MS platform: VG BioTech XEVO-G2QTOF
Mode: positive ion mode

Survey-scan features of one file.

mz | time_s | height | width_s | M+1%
229.159 | 159 | 1.7e2 | 7 | -
760.097 | 159 | 1.6e2 | 5 | -
135.043 | 161 | 5.1e2 | 7 | -
762.103 | 161 | 3.8e2 | 7 | -
266.162 | 161 | 3.3e2 | 8 | -
1471.286 | 161 | 3.2e2 | 7 | -
139.037 | 161 | 2.2e2 | 9 | -
409.028 | 161 | 2.0e2 | 6 | -
1114.202 | 161 | 2.0e2 | 8 | -
111.041 | 161 | 1.8e2 | 4 | -
1118.211 | 162 | 5.8e2 | 6 | 46
763.106 | 162 | 3.3e2 | 7 | -
871.230 | 162 | 3.3e2 | 7 | -
689.179 | 162 | 3.0e2 | 6 | -
335.075 | 162 | 2.8e2 | 8 | -
1063.287 | 162 | 2.7e2 | 8 | 61
239.094 | 162 | 2.1e2 | 7 | -
321.142 | 162 | 2.0e2 | 10 | -
728.161 | 162 | 1.6e2 | 8 | -
307.086 | 162 | 1.5e2 | 13 | -
240.162 | 162 | 1.3e2 | 8 | -
705.175 | 163 | 2.8e2 | 13 | -
1087.257 | 163 | 2.7e2 | 7 | -
872.222 | 163 | 2.0e2 | 4 | -
1045.267 | 163 | 1.5e2 | 6 | -
339.150 | 163 | 1.4e2 | 6 | -
489.134 | 163 | 1.3e2 | 10 | -
501.139 | 164 | 3.6e2 | 8 | -
707.198 | 164 | 2.7e2 | 11 | -
733.154 | 164 | 2.3e2 | 12 | -
392.153 | 164 | 2.1e2 | 7 | -
166.084 | 165 | 3.3e2 | 3 | -
705.159 | 165 | 2.6e2 | 6 | -
308.174 | 165 | 1.8e2 | 6 | -
673.183 | 165 | 1.4e2 | 6 | -
707.171 | 166 | 4.6e2 | 9 | 49
313.069 | 166 | 2.1e2 | 6 | -
171.992 | 167 | 1.3e2 | 11 | -
559.197 | 169 | 2.6e2 | 3 | -
747.145 | 169 | 2.3e2 | 4 | -
